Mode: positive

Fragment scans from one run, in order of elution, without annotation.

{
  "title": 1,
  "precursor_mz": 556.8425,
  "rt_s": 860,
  "mz_array": [198.958,200.951,216.923,225.051,226.058,226.953,247.036,288.910,326.821,327.012,349.031,352.887,352.902,361.025,362.924,371.224,371.238,373.012,373.908,383.322,418.877,422.995],
  "intensity_array": [105,107,398,572,121,999,100,103,117,187,111,137,207,201,197,125,119,123,98,109,123,170]
}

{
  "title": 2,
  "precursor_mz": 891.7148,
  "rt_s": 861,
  "mz_array": [198.958,200.947,200.957,220.932,225.051,226.950,263.228,268.961,354.022,362.927,363.983,430.922,446.940,572.901,589.517,590.518,591.537,600.500,601.509,611.502,621.487,686.883],
  "intensity_array": [100,72,77,71,87,999,66,68,93,149,71,161,68,65,158,77,100,74,159,204,106,81]
}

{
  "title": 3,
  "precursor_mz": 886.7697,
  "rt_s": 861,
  "mz_array": [225.054,226.952,226.973,226.978,253.258,263.238,270.973,362.924,391.290,430.909,430.920,589.519,589.560,590.527,599.500,599.530,600.505,602.524,650.877,869.764,870.765,886.766],
  "intensity_array": [95,882,106,103,64,151,72,86,67,94,107,999,225,366,480,80,144,62,61,80,73,259]
}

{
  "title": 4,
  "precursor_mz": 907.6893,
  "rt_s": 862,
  "mz_array": [198.958,216.935,226.953,226.982,227.969,243.930,243.941,294.939,361.027,362.924,362.935,383.012,420.884,424.890,430.911,438.868,486.903,511.961,566.888,635.884,772.826,907.689],
  "intensity_array": [104,69,999,54,68,64,51,75,66,179,189,56,59,53,219,61,82,53,62,51,67,166]
}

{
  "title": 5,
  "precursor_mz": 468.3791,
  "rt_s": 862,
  "mz_array": [226.954,245.118,262.916,262.926,264.927,266.077,272.945,283.172,283.814,284.175,287.906,293.041,294.930,318.980,328.999,329.171,337.854,381.797,428.817,444.885,447.899,448.939],
  "intensity_array": [410,999,105,87,82,95,115,781,79,207,100,77,87,82,113,138,87,92,90,85,79,85]
}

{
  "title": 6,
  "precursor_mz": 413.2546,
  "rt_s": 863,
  "mz_array": [200.952,210.975,225.053,226.951,226.976,275.912,278.892,278.923,291.160,297.953,313.173,319.270,339.304,345.066,345.079,366.926,369.973,385.992,387.999,395.234,410.117,411.365],
  "intensity_array": [325,306,394,999,253,119,172,126,122,149,138,138,130,226,348,134,134,188,145,134,138,199]
}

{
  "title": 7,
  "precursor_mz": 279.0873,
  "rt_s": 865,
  "mz_array": [199.083,201.033,201.045,202.047,202.996,203.072,219.058,220.060,220.121,220.133,221.018,222.149,222.857,223.001,225.052,233.075,234.085,235.131,243.213,250.181,260.044,261.294],
  "intensity_array": [79,153,999,117,82,150,600,63,63,76,112,85,101,90,71,55,85,175,76,63,63,63]
}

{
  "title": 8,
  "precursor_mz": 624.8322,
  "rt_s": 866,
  "mz_array": [200.950,225.053,226.950,253.944,265.043,294.940,300.941,327.016,329.242,336.929,352.895,352.973,361.025,362.926,379.016,379.022,399.003,420.889,422.879,490.868,498.843,558.848],
  "intensity_array": [92,495,999,109,111,103,103,161,90,225,229,139,92,317,109,152,111,290,131,118,109,86]
}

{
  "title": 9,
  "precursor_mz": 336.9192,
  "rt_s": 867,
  "mz_array": [199.147,202.016,213.126,214.935,218.887,218.973,225.054,226.054,226.891,245.120,245.870,252.873,252.949,254.942,255.886,267.100,268.103,276.863,307.062,321.324,322.935,335.155],
  "intensity_array": [250,250,259,223,250,241,999,223,714,330,232,598,241,259,241,419,259,285,303,482,277,232]
}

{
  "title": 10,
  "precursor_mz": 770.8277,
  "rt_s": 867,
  "mz_array": [200.954,216.923,223.054,225.052,226.951,229.076,354.099,361.020,361.032,362.929,362.950,372.885,430.917,466.822,497.012,498.906,533.843,566.874,566.890,599.863,634.869,702.872],
  "intensity_array": [97,62,35,126,999,32,33,74,80,177,39,36,157,34,39,214,32,102,93,33,46,38]
}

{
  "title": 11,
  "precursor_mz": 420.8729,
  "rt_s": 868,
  "mz_array": [216.912,216.925,218.923,218.946,219.080,224.914,225.052,226.927,226.953,226.983,232.108,241.138,260.152,272.169,280.110,282.889,283.964,322.951,331.890,350.921,355.013,419.255],
  "intensity_array": [391,787,179,132,113,113,194,113,999,311,128,110,113,121,113,110,128,117,117,121,124,183]
}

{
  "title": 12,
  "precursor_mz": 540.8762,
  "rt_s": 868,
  "mz_array": [198.957,200.952,200.972,216.923,225.050,225.062,226.937,226.954,242.929,265.052,271.263,294.927,327.200,330.845,335.034,336.929,336.968,404.892,404.912,404.936,489.800,512.982],
  "intensity_array": [110,665,175,190,236,157,106,663,102,106,108,168,296,106,113,999,113,148,605,113,108,124]
}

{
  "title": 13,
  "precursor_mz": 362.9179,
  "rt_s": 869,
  "mz_array": [198.955,203.066,206.107,219.046,225.043,225.055,226.048,226.941,226.953,226.978,231.891,235.862,238.892,252.971,259.158,269.044,275.144,285.123,318.133,320.850,325.092,329.079],
  "intensity_array": [120,105,105,131,394,676,207,563,999,116,116,101,98,105,101,109,113,98,105,101,113,120]
}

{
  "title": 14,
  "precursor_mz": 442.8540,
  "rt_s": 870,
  "mz_array": [198.957,204.964,210.919,226.952,226.978,229.921,234.979,236.914,238.909,244.966,264.899,288.916,294.941,306.897,308.897,308.982,315.012,326.806,337.215,344.991,375.912,441.232],
  "intensity_array": [325,165,195,999,165,195,213,177,183,254,171,544,201,290,438,207,171,165,177,473,165,337]
}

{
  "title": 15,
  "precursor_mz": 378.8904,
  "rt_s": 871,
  "mz_array": [195.121,197.013,215.902,218.866,225.050,225.061,235.145,236.878,240.913,250.091,251.048,251.183,251.884,254.890,272.917,277.911,295.923,312.269,338.977,339.981,355.983,377.323],
  "intensity_array": [999,200,297,284,187,200,187,258,277,193,297,658,264,400,206,206,290,239,193,193,219,490]
}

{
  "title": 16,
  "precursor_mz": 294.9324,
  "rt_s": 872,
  "mz_array": [199.150,203.072,203.120,204.086,208.885,209.098,220.162,221.115,225.054,225.093,226.052,226.949,227.001,227.052,227.973,231.086,235.169,238.136,241.186,260.108,271.873,283.031],
  "intensity_array": [109,445,94,109,128,98,132,102,901,109,90,999,109,151,117,98,102,136,106,94,121,109]
}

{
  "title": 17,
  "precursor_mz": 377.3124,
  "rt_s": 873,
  "mz_array": [195.116,197.886,204.874,206.914,222.104,222.147,223.145,226.949,236.877,251.183,252.187,254.886,272.229,279.278,295.929,296.929,307.013,319.960,337.971,355.218,360.265,377.317],
  "intensity_array": [250,345,220,206,213,198,191,558,360,874,191,330,235,213,514,206,228,206,676,220,213,999]
}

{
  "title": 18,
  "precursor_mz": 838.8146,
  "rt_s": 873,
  "mz_array": [198.953,226.951,226.988,228.961,242.925,306.901,336.929,356.895,361.034,362.922,398.836,428.991,430.915,486.907,498.896,566.894,566.925,599.835,634.865,702.852,770.839,770.859],
  "intensity_array": [75,999,63,64,91,57,57,74,100,231,62,83,74,68,71,111,69,61,75,113,89,104]
}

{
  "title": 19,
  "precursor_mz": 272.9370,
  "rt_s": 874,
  "mz_array": [197.152,201.049,201.059,203.090,205.089,206.956,212.083,215.209,217.158,225.053,225.068,226.061,227.163,231.917,237.157,237.185,239.143,247.132,253.046,254.197,257.986,271.109],
  "intensity_array": [244,145,191,137,168,244,214,160,214,999,168,191,214,99,191,198,183,198,84,114,130,175]
}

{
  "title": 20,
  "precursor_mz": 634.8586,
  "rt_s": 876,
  "mz_array": [216.922,225.052,225.081,226.951,226.979,228.051,247.034,294.936,294.958,361.024,362.027,362.925,362.960,363.937,397.862,428.906,430.913,431.916,471.872,496.989,498.903,565.013],
  "intensity_array": [97,376,75,999,153,96,83,192,68,100,99,916,70,66,67,70,828,122,79,96,153,66]
}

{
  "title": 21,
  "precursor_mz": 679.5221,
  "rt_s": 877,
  "mz_array": [198.958,200.952,225.052,226.953,270.976,303.231,311.031,362.931,377.324,404.907,424.896,430.897,439.204,460.924,467.880,472.908,495.263,495.284,540.893,663.445,663.474,664.455],
  "intensity_array": [200,214,197,999,99,178,103,131,264,190,161,131,136,101,101,185,222,101,101,303,101,111]
}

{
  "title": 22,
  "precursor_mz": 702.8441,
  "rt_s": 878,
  "mz_array": [216.927,225.053,226.952,242.933,256.964,273.122,294.928,300.895,361.028,362.927,383.005,430.913,430.949,430.968,430.973,431.906,447.021,498.900,512.982,566.897,567.888,591.853],
  "intensity_array": [44,249,999,51,51,61,45,62,91,290,45,675,60,63,46,74,60,163,48,109,65,53]
}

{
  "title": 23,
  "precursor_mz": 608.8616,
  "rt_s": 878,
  "mz_array": [198.958,200.951,200.977,200.981,225.056,226.062,226.954,242.925,247.035,267.103,267.923,289.902,309.276,336.927,336.951,337.932,339.157,362.931,392.884,404.916,457.013,472.905],
  "intensity_array": [122,693,104,158,294,114,849,112,106,150,146,124,110,999,96,94,110,180,112,434,110,178]
}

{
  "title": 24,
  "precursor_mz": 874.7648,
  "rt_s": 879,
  "mz_array": [198.955,216.921,226.951,226.974,227.960,242.927,288.916,301.216,361.026,362.905,362.929,430.906,532.956,566.907,575.506,576.504,577.514,578.502,578.521,601.511,602.530,874.762],
  "intensity_array": [109,71,999,121,46,51,69,52,45,52,116,80,48,44,57,78,169,49,46,220,66,45]
}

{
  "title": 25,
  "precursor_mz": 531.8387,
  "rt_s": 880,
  "mz_array": [200.949,225.052,226.953,288.925,318.796,326.991,329.213,329.237,330.915,336.930,361.024,362.934,394.970,398.891,453.789,463.868,464.988,467.833,485.001,489.809,497.009,515.417],
  "intensity_array": [335,956,999,291,354,253,593,215,359,244,229,220,253,229,416,225,330,210,215,483,368,229]
}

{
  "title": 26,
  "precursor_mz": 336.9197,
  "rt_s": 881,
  "mz_array": [202.103,205.955,215.072,216.928,222.924,225.040,225.054,226.895,245.119,245.227,246.120,248.868,254.250,254.890,257.156,267.101,267.114,270.978,278.925,292.098,296.969,311.039],
  "intensity_array": [147,186,147,199,173,263,999,154,551,192,211,160,154,301,154,371,199,154,179,224,154,160]
}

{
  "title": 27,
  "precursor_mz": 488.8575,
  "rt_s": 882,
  "mz_array": [200.952,210.901,216.923,225.054,226.949,244.906,249.961,250.971,257.979,275.017,288.919,307.000,316.958,325.976,350.959,352.899,352.911,363.000,420.965,428.798,439.053,471.309],
  "intensity_array": [388,124,517,192,999,136,128,155,124,132,192,132,124,124,136,317,192,151,173,185,128,128]
}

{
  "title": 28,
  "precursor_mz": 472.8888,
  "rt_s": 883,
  "mz_array": [200.952,200.981,208.880,220.933,225.056,226.052,226.952,226.994,247.038,257.236,270.180,276.214,279.931,294.938,297.808,311.042,312.886,317.023,336.926,338.798,339.000,375.395],
  "intensity_array": [999,269,177,175,184,110,571,81,97,113,85,76,76,177,134,83,74,76,207,76,85,76]
}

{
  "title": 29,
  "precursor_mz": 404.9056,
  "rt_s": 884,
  "mz_array": [195.137,197.920,200.954,201.161,219.869,224.959,226.946,226.957,244.200,266.924,267.046,268.926,269.966,270.986,320.146,337.375,339.152,360.160,360.323,361.943,379.021,402.184],
  "intensity_array": [201,133,999,113,125,258,113,177,133,113,145,117,161,270,133,125,117,177,149,173,153,262]
}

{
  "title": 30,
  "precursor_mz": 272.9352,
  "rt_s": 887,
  "mz_array": [196.154,197.049,197.085,203.073,211.141,212.197,218.154,219.207,220.232,221.192,224.047,225.051,226.050,228.091,233.042,245.144,246.127,249.941,254.202,256.256,257.146,271.281],
  "intensity_array": [246,157,75,298,119,201,224,119,82,164,104,999,231,231,209,97,89,89,239,112,112,350]
}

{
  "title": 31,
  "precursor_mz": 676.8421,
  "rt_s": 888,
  "mz_array": [200.951,225.053,226.952,232.910,267.107,288.918,294.941,303.231,329.091,336.929,361.030,362.938,377.322,378.326,379.011,404.912,404.935,439.205,453.045,472.911,540.893,620.841],
  "intensity_array": [332,435,999,105,101,120,141,137,103,167,221,139,332,139,96,392,161,144,141,103,217,103]
}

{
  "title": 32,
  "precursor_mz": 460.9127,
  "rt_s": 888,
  "mz_array": [198.957,200.954,222.969,226.953,227.955,238.907,239.229,242.915,244.885,247.043,252.961,258.919,259.969,260.886,273.215,281.208,284.966,312.902,318.008,340.908,359.071,364.323],
  "intensity_array": [741,325,140,999,163,127,136,131,154,140,127,190,131,163,127,131,149,136,136,131,140,131]
}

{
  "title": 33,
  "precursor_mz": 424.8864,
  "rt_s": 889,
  "mz_array": [203.074,220.938,226.952,239.148,245.118,246.118,246.128,288.925],
  "intensity_array": [116,106,44,82,999,94,77,95]
}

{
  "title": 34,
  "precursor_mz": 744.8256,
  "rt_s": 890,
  "mz_array": [200.953,225.044,226.950,226.986,232.904,242.925,268.938,270.982,294.938,336.929,361.030,362.929,376.996,403.057,420.882,426.936,430.912,472.905,486.962,569.379,608.875,676.871],
  "intensity_array": [351,73,999,76,62,128,83,98,128,122,112,124,62,68,68,70,96,132,105,73,101,65]
}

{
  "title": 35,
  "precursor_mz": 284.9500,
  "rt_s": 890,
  "mz_array": [198.877,199.044,201.075,203.882,206.120,210.966,219.168,223.116,225.027,227.089,235.164,238.112,243.978,245.974,250.171,251.124,253.168,254.092,258.161,265.186,266.956,283.137],
  "intensity_array": [412,381,349,428,333,412,412,460,317,428,301,444,365,999,365,428,428,428,523,333,381,333]
}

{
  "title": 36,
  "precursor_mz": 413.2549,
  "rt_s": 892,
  "mz_array": [199.128,206.954,208.954,219.915,222.905,225.056,226.059,226.957,245.189,259.170,274.949,276.945,277.070,288.922,306.925,311.044,318.920,327.086,331.996,342.997,345.075,375.170],
  "intensity_array": [167,167,167,167,161,999,161,934,161,173,161,167,178,393,161,196,155,155,155,173,684,167]
}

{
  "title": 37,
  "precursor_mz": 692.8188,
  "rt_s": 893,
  "mz_array": [200.951,216.923,225.054,226.950,228.958,241.020,247.038,290.996,296.861,354.898,361.030,362.928,420.866,420.886,422.872,424.898,430.902,430.928,488.875,488.995,490.922,558.917],
  "intensity_array": [120,102,360,999,92,94,83,92,94,108,81,112,102,252,153,91,145,118,131,89,118,84]
}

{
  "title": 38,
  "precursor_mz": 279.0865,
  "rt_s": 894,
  "mz_array": [195.070,196.006,200.054,201.046,201.211,202.013,202.055,202.101,203.055,203.070,209.082,210.966,211.004,219.059,219.078,223.104,229.068,231.181,252.141,260.142,265.119,267.970],
  "intensity_array": [73,64,73,999,73,87,209,49,68,221,59,64,78,329,59,49,80,61,56,56,54,56]
}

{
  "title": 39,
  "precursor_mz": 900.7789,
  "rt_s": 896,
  "mz_array": [216.922,225.053,226.951,226.975,245.225,263.238,267.270,288.928,337.271,341.304,362.916,362.927,430.913,566.889,599.499,599.540,600.505,601.514,603.537,603.592,604.536,605.549],
  "intensity_array": [63,62,707,86,75,320,135,133,82,98,125,129,124,84,651,192,314,76,999,138,563,151]
}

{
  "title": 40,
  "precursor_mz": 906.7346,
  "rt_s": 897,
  "mz_array": [198.955,216.921,226.952,226.983,243.945,288.920,293.038,303.229,361.029,362.918,362.934,430.902,566.880,599.504,600.510,601.506,603.544,604.537,622.498,625.517,626.510,702.858],
  "intensity_array": [65,71,999,74,62,77,66,70,86,122,171,92,87,146,93,77,149,104,69,195,102,162]
}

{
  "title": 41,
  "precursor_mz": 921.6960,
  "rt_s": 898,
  "mz_array": [198.955,216.924,225.053,226.952,227.003,242.932,243.966,289.920,294.938,306.895,361.032,362.922,430.890,430.908,430.920,466.826,479.064,492.885,618.695,620.013,778.652,779.005],
  "intensity_array": [161,47,65,999,43,68,65,65,77,63,47,283,47,160,113,55,46,72,55,42,100,49]
}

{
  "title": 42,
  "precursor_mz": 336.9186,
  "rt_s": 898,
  "mz_array": [195.109,204.944,225.015,225.055,234.943,236.874,244.863,245.114,246.113,250.161,254.885,265.054,265.251,267.091,267.928,278.248,281.927,286.192,294.140,319.303,321.322,335.245],
  "intensity_array": [188,168,188,999,188,194,154,456,161,174,476,174,181,154,188,154,154,208,168,201,215,181]
}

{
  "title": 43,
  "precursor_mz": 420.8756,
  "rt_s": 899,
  "mz_array": [204.070,204.933,209.884,216.923,217.021,220.933,226.950,239.151,241.026,245.139,276.846,302.990,319.185,338.681,344.987,352.215,353.032,355.015,379.216,385.262,418.254,419.261],
  "intensity_array": [117,136,113,999,117,113,832,194,120,124,113,120,120,136,144,117,120,190,140,152,132,167]
}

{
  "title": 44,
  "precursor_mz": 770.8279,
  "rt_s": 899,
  "mz_array": [200.958,216.921,225.054,226.952,227.954,284.960,293.038,294.932,357.003,361.027,362.924,398.840,430.912,498.902,498.907,499.916,540.889,542.993,554.874,566.889,634.860,702.863],
  "intensity_array": [69,120,155,999,63,48,51,72,52,99,194,53,375,169,147,97,48,63,51,226,60,100]
}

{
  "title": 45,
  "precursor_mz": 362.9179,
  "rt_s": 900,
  "mz_array": [208.892,225.037,225.055,225.083,225.914,225.925,226.059,226.950,227.957,228.957,233.863,238.150,246.865,252.888,265.049,268.936,276.892,291.225,308.934,350.697,360.256,360.326],
  "intensity_array": [45,94,411,80,45,58,244,999,52,45,47,40,40,40,47,53,45,50,40,50,42,42]
}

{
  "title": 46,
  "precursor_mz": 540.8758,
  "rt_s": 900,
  "mz_array": [200.950,225.052,226.952,226.985,243.252,265.042,267.096,268.960,311.035,327.205,330.831,330.845,335.031,336.817,336.923,361.028,362.928,366.991,404.879,464.445,497.000,497.015],
  "intensity_array": [999,511,797,89,109,167,142,144,126,638,106,159,99,121,794,233,164,101,89,96,170,101]
}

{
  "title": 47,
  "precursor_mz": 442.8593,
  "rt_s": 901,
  "mz_array": [200.970,224.123,225.914,226.953,232.160,238.935,248.882,264.272,267.096,284.994,288.925,306.895,310.863,322.773,329.891,329.946,338.797,344.962,344.993,345.975,382.868,426.797],
  "intensity_array": [259,259,278,999,259,296,296,278,481,287,268,638,278,324,278,296,287,268,296,472,268,287]
}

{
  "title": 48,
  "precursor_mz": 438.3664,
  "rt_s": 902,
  "mz_array": [221.060,221.143,226.956,232.909,236.978,239.148,239.171,269.041,280.154,296.909,300.895,304.885,304.909,307.134,310.928,318.163,322.882,329.918,348.928,369.200,371.160,391.337],
  "intensity_array": [100,202,118,365,154,999,238,97,100,97,160,94,100,121,112,100,266,94,115,145,281,94]
}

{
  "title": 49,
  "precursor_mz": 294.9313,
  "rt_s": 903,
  "mz_array": [196.122,202.201,203.072,205.073,207.878,209.031,210.137,225.053,226.063,226.953,227.063,229.014,235.098,236.163,236.914,243.239,251.077,251.883,264.279,265.019,277.182,278.213],
  "intensity_array": [145,140,515,165,135,165,170,834,155,999,125,125,155,150,135,125,160,130,175,135,135,135]
}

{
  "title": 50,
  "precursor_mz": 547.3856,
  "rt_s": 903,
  "mz_array": [198.958,200.954,204.957,225.054,226.952,226.968,272.947,280.864,302.814,305.140,305.167,306.143,323.149,336.786,336.802,337.806,345.047,361.028,404.924,433.963,522.060,522.068],
  "intensity_array": [48,53,47,211,353,127,62,48,48,999,83,97,217,77,80,49,89,82,54,48,74,67]
}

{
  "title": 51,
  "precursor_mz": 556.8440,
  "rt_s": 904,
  "mz_array": [200.956,216.925,225.054,226.950,247.031,285.004,288.922,294.944,305.039,311.039,334.927,340.942,350.961,352.895,352.921,362.030,362.928,370.955,371.230,395.041,420.881,422.885],
  "intensity_array": [84,124,501,999,98,124,156,89,84,108,80,111,87,429,93,104,93,91,290,89,286,89]
}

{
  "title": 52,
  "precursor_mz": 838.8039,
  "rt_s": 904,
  "mz_array": [226.951,226.975,227.952,242.929,294.940,304.963,328.886,356.915,362.905,362.923,368.885,377.000,430.919,431.911,466.825,466.890,488.873,564.995,634.873,702.855,702.919,724.937],
  "intensity_array": [999,101,47,105,87,68,39,53,40,181,39,41,109,39,39,39,36,47,43,105,38,49]
}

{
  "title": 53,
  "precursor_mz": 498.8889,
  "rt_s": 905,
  "mz_array": [225.053,226.952,226.977,227.052,227.957,283.170,283.179,293.038,294.935,361.029,362.926,430.830,497.382],
  "intensity_array": [211,999,81,57,34,33,41,64,78,91,109,39,30]
}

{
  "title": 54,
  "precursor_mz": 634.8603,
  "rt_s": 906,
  "mz_array": [198.956,200.950,225.052,226.051,226.059,226.952,226.984,227.955,246.947,247.035,293.042,294.930,294.942,318.983,322.997,361.033,362.926,362.965,363.031,430.917,431.918,498.894],
  "intensity_array": [64,85,310,126,111,999,70,113,50,47,51,85,76,50,47,180,659,64,76,485,57,199]
}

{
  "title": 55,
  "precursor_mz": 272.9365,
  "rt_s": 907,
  "mz_array": [200.054,201.051,203.007,204.975,206.974,208.145,209.062,211.155,212.097,215.998,219.209,225.054,226.052,226.075,238.186,242.135,253.107,253.195,255.982,256.111,259.913,271.208],
  "intensity_array": [95,76,90,137,57,123,90,76,95,161,151,999,199,142,95,62,118,99,52,109,57,99]
}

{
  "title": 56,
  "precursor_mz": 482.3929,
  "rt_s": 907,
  "mz_array": [195.123,200.954,218.921,219.060,224.907,225.055,226.952,239.233,252.071,261.274,277.899,278.979,283.170,283.188,284.177,294.942,385.938,387.993,435.048,438.085,463.367,479.349],
  "intensity_array": [213,568,382,142,155,200,577,142,164,155,146,191,999,559,244,249,160,191,235,182,253,218]
}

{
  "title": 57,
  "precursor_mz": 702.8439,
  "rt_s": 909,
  "mz_array": [200.948,216.924,225.052,226.045,226.951,226.995,254.883,256.957,270.969,292.910,295.930,355.040,362.925,362.954,401.902,430.880,430.911,431.919,431.924,437.187,498.894,566.890],
  "intensity_array": [72,82,264,55,999,54,67,65,62,59,48,66,527,67,58,61,785,107,83,60,243,131]
}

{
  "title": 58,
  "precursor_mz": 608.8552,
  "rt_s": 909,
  "mz_array": [200.955,204.948,225.058,226.060,226.950,226.977,232.899,237.222,265.044,270.972,288.928,311.028,312.039,336.926,356.907,361.025,404.919,423.873,424.983,472.832,472.904,514.990],
  "intensity_array": [784,100,244,98,999,140,124,111,266,91,111,120,100,983,107,233,633,122,127,142,222,131]
}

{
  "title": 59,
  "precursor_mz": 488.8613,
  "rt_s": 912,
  "mz_array": [198.958,200.962,210.117,216.927,218.921,220.924,225.051,226.950,242.927,265.038,288.254,311.043,318.289,343.175,351.042,352.893,355.011,356.012,361.020,384.979,446.788,471.874],
  "intensity_array": [138,100,88,394,167,94,118,999,88,185,276,147,88,100,153,179,118,126,91,97,91,94]
}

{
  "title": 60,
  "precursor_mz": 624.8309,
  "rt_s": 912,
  "mz_array": [198.955,200.953,216.923,218.919,220.933,225.053,225.064,226.950,226.965,284.991,288.919,311.036,352.900,354.892,361.029,362.921,420.889,430.913,486.915,488.871,489.900,600.074],
  "intensity_array": [140,198,453,209,192,425,154,999,252,165,241,140,316,143,606,178,285,148,132,151,140,159]
}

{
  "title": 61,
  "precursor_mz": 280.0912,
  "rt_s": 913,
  "mz_array": [195.991,197.012,197.148,199.020,199.046,201.044,202.049,203.066,203.103,204.103,209.080,210.975,219.056,219.105,221.222,225.078,249.146,250.181,250.203,261.168,265.106,278.274],
  "intensity_array": [74,57,101,79,79,999,196,112,57,79,63,71,792,79,71,125,74,57,87,74,71,98]
}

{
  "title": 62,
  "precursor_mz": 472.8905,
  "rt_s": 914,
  "mz_array": [198.955,200.950,203.011,225.048,226.949,250.896,252.995,272.947,288.925,294.917,300.854,304.040,336.064,336.930,339.027,358.955,361.026,381.799,396.971,400.946,446.746,461.997],
  "intensity_array": [85,999,57,169,397,61,64,147,83,125,55,57,53,206,86,59,153,57,55,55,57,63]
}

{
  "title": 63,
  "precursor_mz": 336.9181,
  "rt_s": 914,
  "mz_array": [200.043,209.164,210.886,213.088,225.055,234.946,235.871,236.876,236.942,245.108,245.122,254.888,255.967,270.920,274.145,279.253,279.895,286.220,289.183,303.299,335.248,335.278],
  "intensity_array": [243,225,225,216,999,288,234,288,216,279,270,216,279,252,297,315,216,297,234,225,297,306]
}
